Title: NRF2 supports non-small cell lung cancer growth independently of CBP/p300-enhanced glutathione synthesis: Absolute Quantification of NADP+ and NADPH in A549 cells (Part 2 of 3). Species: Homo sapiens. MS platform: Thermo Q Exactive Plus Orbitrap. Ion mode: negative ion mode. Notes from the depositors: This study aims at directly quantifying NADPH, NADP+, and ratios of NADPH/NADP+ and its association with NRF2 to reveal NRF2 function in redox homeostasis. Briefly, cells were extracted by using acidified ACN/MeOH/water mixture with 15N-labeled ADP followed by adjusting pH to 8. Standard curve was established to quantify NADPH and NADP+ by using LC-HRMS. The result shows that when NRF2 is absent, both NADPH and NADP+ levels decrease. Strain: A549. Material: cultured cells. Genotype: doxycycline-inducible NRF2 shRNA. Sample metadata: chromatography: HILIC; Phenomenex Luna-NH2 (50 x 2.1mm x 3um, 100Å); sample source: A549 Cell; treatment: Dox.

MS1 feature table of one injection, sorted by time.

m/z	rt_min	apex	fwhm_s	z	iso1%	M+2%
155.947	6.81	1.6e6	1	-	-	-
141.024	6.81	2.2e5	2	-	-	-
141.026	6.81	9.6e4	4	-	-	-
175.043	6.82	1.3e6	13	-	-	-
172.951	6.82	9.9e4	16	-	-	-
142.017	6.82	8.8e4	4	-	-	-
154.955	6.82	8.6e4	2	-	-	-
73.030	6.83	3.9e5	1	-	-	-
83.025	6.83	2.0e5	5	-	-	-
173.958	6.85	1.1e6	7	-	-	-
76.970	6.85	3.1e5	6	-	-	-
94.981	6.85	1.0e6	1	-	-	-
60.017	6.86	1.8e6	1	-	-	-
132.982	6.87	4.2e5	4	-	-	-
141.012	6.87	2.9e5	7	-	-	-
154.942	6.87	1.2e5	14	-	-	-
83.025	6.88	1.9e5	6	-	-	-
155.002	6.90	3.8e5	5	-	-	-
155.947	6.91	1.6e6	5	-	-	-
156.944	6.91	1.0e6	5	-	-	-
154.953	6.91	1.1e5	3	-	-	-
154.954	6.91	1.0e5	16	-	-	-
127.002	6.92	1.8e6	2	-	-	-
120.022	6.92	2.0e5	6	-	-	-
60.017	6.95	1.8e6	1	-	-	-
94.981	6.95	1.1e6	4	-	-	-
164.012	6.95	6.6e5	6	-	-	-
120.022	6.95	3.5e5	2	-	-	-
173.958	6.96	1.1e6	2	-	-	-
142.017	6.96	3.4e5	4	-	-	-
99.007	6.96	2.3e5	8	-	-	-
116.929	6.96	1.9e5	32	-	-	-
155.947	6.96	1.9e6	4	-	-	-
156.944	6.96	1.3e6	14	-	-	-
175.043	6.96	1.2e6	4	-	-	-
543.967	6.96	7.8e4	12	-	-	-
84.952	6.96	6.0e4	221	-	-	-
76.970	6.98	3.0e5	2	-	-	-
172.951	6.98	9.4e4	13	-	-	-
127.002	6.99	1.8e6	4	-	-	-
521.984	6.99	4.3e5	13	-	-	-
60.017	7.00	1.7e6	1	-	-	-
279.461	7.00	6.1e4	10	-	-	-
142.017	7.01	6.4e5	3	-	-	-
73.030	7.02	3.8e5	4	-	-	-
60.017	7.03	1.9e6	2	1	3	-
127.002	7.03	1.8e6	3	-	-	-
94.981	7.03	1.2e6	3	-	-	-
175.043	7.03	1.2e6	3	-	-	-
164.513	7.03	3.7e5	5	-	-	-
132.982	7.04	4.3e5	19	-	-	-
173.958	7.07	1.1e6	6	-	-	-
120.022	7.07	9.8e5	6	-	-	-
76.970	7.07	3.1e5	3	-	-	-
120.524	7.07	1.7e5	11	-	-	-
172.951	7.07	9.0e4	11	-	-	-
94.981	7.08	1.0e6	3	-	-	-
155.947	7.09	1.7e6	6	-	-	-
120.022	7.09	9.1e5	6	-	-	-
285.041	7.09	3.9e5	12	1	18	-
196.053	7.09	2.0e5	11	-	-	-
351.013	7.09	1.4e5	12	1	18	-
175.003	7.09	1.3e5	11	2	24	-
173.958	7.09	1.2e6	1	-	-	-
142.017	7.09	9.1e5	5	-	-	-
205.013	7.09	2.0e5	11	2	16	-
172.966	7.09	7.8e4	16	-	-	-
142.519	7.10	1.6e5	12	-	-	-
241.051	7.11	1.7e5	12	1	20	-
143.021	7.12	2.9e5	11	-	-	-
94.981	7.12	1.1e6	4	-	-	-
73.030	7.12	4.1e5	12	-	-	-
76.970	7.12	3.3e5	3	-	-	-
155.947	7.13	1.5e6	2	-	-	-
60.017	7.16	1.9e6	2	1	4	-
172.952	7.16	9.2e4	11	-	-	-
175.043	7.16	1.2e6	7	-	-	-
173.958	7.16	1.2e6	5	-	-	-
76.970	7.16	3.1e5	3	-	-	-
172.951	7.16	1.0e5	18	-	-	-
60.017	7.17	1.8e6	3	1	4	-
155.947	7.17	1.7e6	16	-	-	-
142.017	7.20	3.1e5	3	-	-	-
60.017	7.21	1.7e6	1	-	-	-
127.002	7.21	1.9e6	8	-	-	-
94.981	7.21	1.2e6	5	-	-	-
132.982	7.21	4.3e5	2	-	-	-
60.017	7.22	1.8e6	2	1	4	-
156.944	7.22	1.1e6	2	-	-	-
175.043	7.23	1.2e6	3	-	-	-
73.030	7.23	3.8e5	3	-	-	-
127.002	7.27	1.9e6	3	-	-	-
60.017	7.29	1.7e6	1	-	-	-
175.043	7.29	1.2e6	3	-	-	-
73.030	7.29	3.9e5	4	-	-	-
94.981	7.30	1.1e6	1	-	-	-
76.970	7.30	3.1e5	3	-	-	-
132.982	7.30	4.1e5	1	-	-	-
175.043	7.33	1.2e6	2	-	-	-
76.970	7.34	2.8e5	3	-	-	-
216.986	7.36	6.1e4	30	-	-	-
94.981	7.36	1.1e6	6	-	-	-
175.043	7.37	1.1e6	2	-	-	-
116.929	7.37	1.8e5	3	-	-	-
173.958	7.38	1.2e6	67	-	-	-
172.951	7.39	8.3e4	14	-	-	-
127.002	7.39	1.8e6	3	-	-	-
141.012	7.40	2.5e5	5	-	-	-
116.929	7.40	1.9e5	12	-	-	-
60.017	7.41	1.7e6	1	1	3	-
175.043	7.42	1.1e6	6	-	-	-
155.947	7.43	1.6e6	6	-	-	-
73.030	7.43	3.9e5	6	-	-	-
154.943	7.43	1.1e5	17	-	-	-
60.017	7.44	1.9e6	3	-	-	-
76.970	7.44	3.1e5	4	-	-	-
68.996	7.44	1.1e5	12	-	-	-
127.002	7.45	1.8e6	2	-	-	-
94.981	7.45	1.1e6	3	-	-	-
99.007	7.45	2.0e5	6	-	-	-
60.017	7.47	1.7e6	2	1	3	-
132.982	7.50	4.2e5	12	-	-	-
83.025	7.50	1.9e5	3	-	-	-
127.002	7.51	1.9e6	4	-	-	-
175.043	7.51	1.2e6	3	-	-	-
94.981	7.51	1.1e6	4	-	-	-
61.989	7.51	1.1e6	18	-	-	-
73.030	7.51	4.0e5	4	-	-	-
76.970	7.51	3.0e5	3	-	-	-
172.966	7.51	8.0e4	45	-	-	-
76.970	7.55	3.2e5	3	-	-	-
156.944	7.56	1.1e6	5	-	-	-
73.030	7.56	4.1e5	3	-	-	-
78.959	7.57	1.3e5	163	-	-	-
141.013	7.58	2.3e5	2	-	-	-
73.030	7.58	3.7e5	2	-	-	-
154.941	7.58	1.2e5	11	-	-	-
172.951	7.58	7.9e4	11	-	-	-
175.043	7.59	1.1e6	6	-	-	-
141.012	7.59	2.7e5	15	-	-	-
83.025	7.59	2.1e5	16	-	-	-
132.982	7.62	4.4e5	10	-	-	-
73.030	7.62	4.0e5	3	-	-	-
99.007	7.62	1.8e5	1	-	-	-
365.054	7.63	2.8e5	396	-	-	-
94.981	7.64	1.1e6	2	-	-	-
61.021	7.66	6.3e4	2	-	-	-
76.970	7.66	2.8e5	2	-	-	-
94.981	7.67	1.1e6	3	-	-	-
155.947	7.67	1.7e6	8	-	-	-
73.030	7.67	4.3e5	4	-	-	-
175.043	7.68	1.1e6	3	-	-	-
127.002	7.70	1.8e6	4	-	-	-
172.951	7.70	8.7e4	12	-	-	-
175.043	7.72	1.2e6	5	-	-	-
156.944	7.72	1.1e6	16	-	-	-
132.982	7.72	4.2e5	9	-	-	-
76.970	7.72	2.9e5	3	-	-	-
116.929	7.73	1.9e5	15	-	-	-
68.996	7.73	1.1e5	12	-	-	-
142.021	7.75	1.6e6	4	-	-	-
73.030	7.75	4.0e5	3	-	-	-
76.970	7.75	3.0e5	2	-	-	-
94.981	7.76	1.1e6	5	-	-	-
94.981	7.78	1.0e6	2	-	-	-
141.012	7.79	2.8e5	9	-	-	-
155.947	7.83	1.7e6	9	-	-	-
94.981	7.83	1.1e6	2	-	-	-
73.030	7.83	4.2e5	2	-	-	-
99.007	7.83	2.0e5	3	-	-	-
172.951	7.83	8.9e4	17	-	-	-
175.043	7.84	1.2e6	7	-	-	-
132.982	7.85	4.3e5	3	-	-	-
73.030	7.86	3.6e5	2	-	-	-
156.944	7.86	1.1e6	4	-	-	-
68.996	7.86	1.1e5	6	-	-	-
94.981	7.87	1.0e6	1	-	-	-
375.997	7.88	1.3e5	373	-	-	-
76.970	7.89	3.3e5	3	-	-	-
99.007	7.89	2.2e5	12	-	-	-
172.952	7.89	9.1e4	4	-	-	-
132.982	7.90	4.1e5	3	-	-	-
141.012	7.90	2.6e5	9	-	-	-
76.970	7.92	3.0e5	3	-	-	-
154.942	7.92	1.1e5	13	-	-	-
94.981	7.92	1.1e6	8	-	-	-
61.989	7.92	9.9e5	5	-	-	-
132.982	7.92	4.3e5	2	-	-	-
127.002	7.93	1.8e6	9	-	-	-
175.043	7.94	1.1e6	2	-	-	-
156.944	7.94	1.1e6	3	-	-	-
155.947	7.95	1.8e6	11	-	-	-
142.020	7.95	1.5e6	3	-	-	-
61.021	7.95	7.2e4	10	-	-	-
73.030	7.97	3.9e5	3	-	-	-
82.954	8.00	1.6e5	110	-	-	-
61.989	8.01	9.4e5	2	-	-	-
76.970	8.01	2.9e5	5	-	-	-
172.951	8.01	8.7e4	10	-	-	-
60.017	8.02	1.9e6	2	-	-	-
132.982	8.02	4.3e5	7	-	-	-
94.981	8.03	1.1e6	7	-	-	-
60.017	8.04	1.7e6	1	-	-	-
116.929	8.05	1.9e5	17	-	-	-
156.944	8.07	1.0e6	5	-	-	-
60.017	8.07	1.9e6	1	-	-	-
94.981	8.07	1.1e6	2	-	-	-
76.970	8.07	3.2e5	4	-	-	-
175.043	8.08	1.1e6	4	-	-	-
155.002	8.08	3.7e5	9	-	-	-
172.951	8.08	8.4e4	14	-	-	-
127.002	8.09	1.7e6	3	-	-	-
175.043	8.11	1.1e6	2	-	-	-
60.017	8.12	1.9e6	5	1	4	-
94.981	8.12	1.1e6	4	-	-	-
76.970	8.12	3.2e5	6	-	-	-
127.002	8.13	1.7e6	3	-	-	-
175.043	8.13	1.2e6	5	-	-	-
154.941	8.13	1.1e5	8	-	-	-
141.012	8.13	2.7e5	8	-	-	-
172.951	8.13	7.1e4	9	-	-	-
155.947	8.14	1.5e6	3	-	-	-
60.017	8.16	1.8e6	1	1	3	-
94.981	8.16	1.0e6	1	-	-	-
89.025	8.16	1.8e5	41	-	-	-
116.929	8.17	1.6e5	2	-	-	-
94.981	8.17	9.1e5	1	-	-	-
60.017	8.19	1.8e6	2	-	-	-
132.982	8.21	4.4e5	7	-	-	-
156.991	8.21	2.4e5	117	-	-	-
60.017	8.21	1.7e6	2	1	4	-
155.947	8.21	1.6e6	5	-	-	-
456.996	8.21	3.3e5	374	-	-	-
76.970	8.22	2.7e5	2	-	-	-
94.981	8.22	1.1e6	4	-	-	-
61.989	8.24	1.0e6	20	-	-	-
172.951	8.24	8.4e4	4	-	-	-
60.017	8.24	1.9e6	3	-	-	-
175.043	8.24	1.2e6	2	-	-	-
99.007	8.26	2.2e5	5	-	-	-
73.030	8.27	4.0e5	4	-	-	-
156.944	8.28	1.1e6	4	-	-	-
142.021	8.28	1.5e6	6	-	-	-
175.043	8.28	1.2e6	1	-	-	-
132.982	8.28	4.3e5	4	-	-	-
116.929	8.28	1.9e5	17	-	-	-
172.966	8.28	7.8e4	45	-	-	-
60.017	8.30	1.9e6	3	1	4	-
94.981	8.30	1.1e6	5	-	-	-
68.996	8.30	1.3e5	38	-	-	-
141.012	8.32	2.7e5	7	-	-	-
76.970	8.32	3.2e5	3	-	-	-
127.002	8.33	1.7e6	4	-	-	-
95.981	8.34	7.1e4	35	-	-	-
61.021	8.34	6.2e4	4	-	-	-
73.030	8.35	3.9e5	2	-	-	-
83.025	8.35	1.9e5	2	-	-	-
127.002	8.36	1.8e6	3	-	-	-
73.030	8.37	3.6e5	3	-	-	-
155.947	8.38	1.6e6	3	-	-	-
156.944	8.38	1.1e6	10	-	-	-
83.025	8.38	2.0e5	4	-	-	-
60.017	8.40	1.8e6	1	-	-	-
94.981	8.40	1.1e6	1	-	-	-
172.951	8.40	7.8e4	4	-	-	-
76.970	8.41	2.8e5	3	-	-	-
141.013	8.41	2.5e5	9	-	-	-
142.021	8.42	1.5e6	3	-	-	-
175.043	8.43	1.2e6	8	-	-	-
173.958	8.43	1.1e6	19	-	-	-
61.989	8.43	1.0e6	19	-	-	-
73.030	8.43	4.3e5	4	-	-	-
155.002	8.43	3.9e5	5	-	-	-
76.970	8.43	3.0e5	2	-	-	-
172.951	8.43	8.3e4	9	-	-	-
94.981	8.44	1.1e6	2	-	-	-
117.020	8.44	6.4e4	96	-	-	-
116.929	8.49	1.8e5	19	-	-	-
155.947	8.50	1.5e6	2	-	-	-
175.043	8.50	1.2e6	9	-	-	-
99.007	8.50	2.0e5	5	-	-	-
60.017	8.50	1.8e6	1	-	-	-
156.944	8.50	1.0e6	6	-	-	-
132.982	8.50	4.3e5	6	-	-	-
73.030	8.50	3.9e5	2	-	-	-
76.970	8.50	3.1e5	4	-	-	-
60.017	8.52	1.8e6	1	-	-	-
73.030	8.53	3.6e5	2	-	-	-
172.951	8.53	8.1e4	8	-	-	-
94.981	8.54	1.0e6	2	-	-	-
76.970	8.54	2.9e5	2	-	-	-
155.947	8.54	1.6e6	2	-	-	-
94.981	8.56	1.0e6	9	-	-	-
83.025	8.56	2.0e5	19	-	-	-
142.021	8.57	1.5e6	4	-	-	-
60.017	8.58	1.7e6	1	-	-	-
141.012	8.58	2.7e5	10	-	-	-
127.002	8.59	1.8e6	4	-	-	-
73.030	8.59	3.9e5	3	-	-	-
96.960	8.60	9.5e4	100	-	-	-
132.982	8.62	4.4e5	3	-	-	-
142.021	8.62	1.5e6	3	-	-	-
156.944	8.62	9.8e5	4	-	-	-
68.996	8.63	1.2e5	9	-	-	-
175.043	8.65	1.1e6	2	-	-	-
132.982	8.65	4.0e5	2	-	-	-
61.021	8.65	6.8e4	11	-	-	-
127.002	8.65	1.7e6	2	-	-	-
155.947	8.65	1.5e6	4	-	-	-
73.030	8.65	3.7e5	4	-	-	-
172.966	8.65	7.3e4	23	-	-	-
132.982	8.66	4.1e5	1	-	-	-
60.017	8.67	1.8e6	1	-	-	-
175.043	8.67	1.1e6	2	-	-	-
156.944	8.67	9.7e5	2	-	-	-
76.970	8.68	3.1e5	3	-	-	-
94.981	8.69	1.0e6	2	-	-	-
73.030	8.69	3.7e5	1	-	-	-
127.002	8.70	1.7e6	4	-	-	-
61.989	8.71	9.1e5	3	-	-	-
141.012	8.71	2.5e5	9	-	-	-
73.030	8.73	4.0e5	3	-	-	-
76.970	8.74	3.0e5	4	-	-	-
62.022	8.74	7.3e4	69	-	-	-
155.947	8.75	1.7e6	6	-	-	-
156.944	8.75	1.1e6	22	-	-	-
142.020	8.76	1.5e6	2	-	-	-
132.982	8.76	4.3e5	6	-	-	-
60.017	8.77	1.6e6	2	-	-	-
68.996	8.77	1.1e5	3	-	-	-
60.017	8.79	1.8e6	2	-	-	-
127.002	8.79	1.7e6	3	-	-	-
155.947	8.79	1.5e6	2	-	-	-
175.043	8.79	1.2e6	2	-	-	-
73.030	8.79	3.8e5	3	-	-	-
99.007	8.80	2.0e5	9	-	-	-
172.951	8.80	8.5e4	17	-	-	-
94.981	8.81	1.1e6	3	-	-	-
73.030	8.82	3.9e5	2	-	-	-
68.996	8.82	1.0e5	8	-	-	-
175.043	8.83	1.2e6	2	-	-	-
116.929	8.83	1.7e5	3	-	-	-
76.970	8.83	3.1e5	5	-	-	-
127.002	8.84	1.7e6	9	-	-	-
155.947	8.84	1.6e6	9	-	-	-
173.958	8.84	1.3e6	44	-	-	-
94.981	8.84	1.1e6	4	-	-	-
174.955	8.84	8.0e5	201	-	-	-
172.951	8.84	1.0e5	19	-	-	-
83.025	8.85	1.9e5	2	-	-	-
155.002	8.86	3.3e5	3	-	-	-
83.025	8.86	1.8e5	2	-	-	-
73.030	8.87	4.2e5	7	-	-	-
83.025	8.90	1.9e5	3	-	-	-
132.982	8.90	4.3e5	5	-	-	-
61.018	8.91	1.9e6	2	-	-	-
94.981	8.91	1.0e6	2	-	-	-
141.012	8.91	2.6e5	8	1	8	-
141.026	8.91	7.6e4	27	-	-	-
60.017	8.92	1.9e6	7	-	-	-
132.982	8.93	3.9e5	3	-	-	-
60.017	8.95	1.7e6	1	1	4	-
83.025	8.97	2.0e5	4	-	-	-
155.947	8.97	1.6e6	3	-	-	-
76.970	8.97	3.2e5	5	-	-	-
132.982	8.98	4.5e5	3	-	-	-
154.941	8.98	1.0e5	9	-	-	-
62.022	8.98	6.5e4	4	-	-	-
73.030	8.99	3.7e5	4	-	-	-
127.002	9.00	1.7e6	4	-	-	-
99.007	9.00	2.2e5	5	-	-	-
172.951	9.00	8.3e4	15	-	-	-
60.017	9.01	1.7e6	2	-	-	-
83.025	9.01	2.1e5	2	-	-	-
359.015	9.01	7.3e4	298	-	-	-
94.981	9.01	1.1e6	2	-	-	-
76.970	9.01	2.8e5	2	-	-	-
172.951	9.02	8.7e4	8	-	-	-
155.947	9.03	1.6e6	3	-	-	-
175.043	9.03	1.2e6	4	-	-	-
132.982	9.03	4.1e5	3	-	-	-
60.017	9.04	1.8e6	1	-	-	-
94.981	9.05	1.1e6	2	-	-	-
61.989	9.05	9.5e5	3	-	-	-
60.017	9.07	1.9e6	3	-	-	-
155.947	9.07	1.4e6	2	-	-	-
132.982	9.07	4.0e5	2	-	-	-
141.012	9.07	2.8e5	8	-	-	-
94.981	9.07	1.1e6	2	-	-	-
61.989	9.07	9.1e5	1	-	-	-
60.017	9.09	1.9e6	1	-	-	-
73.030	9.09	3.7e5	2	-	-	-
83.025	9.09	2.0e5	4	-	-	-
94.981	9.10	1.1e6	6	-	-	-
76.970	9.10	3.1e5	4	-	-	-
68.996	9.10	1.2e5	4	-	-	-
60.017	9.10	1.8e6	2	-	-	-
155.947	9.11	1.7e6	3	-	-	-
175.043	9.11	1.2e6	3	-	-	-
82.954	9.12	1.6e5	18	-	-	-
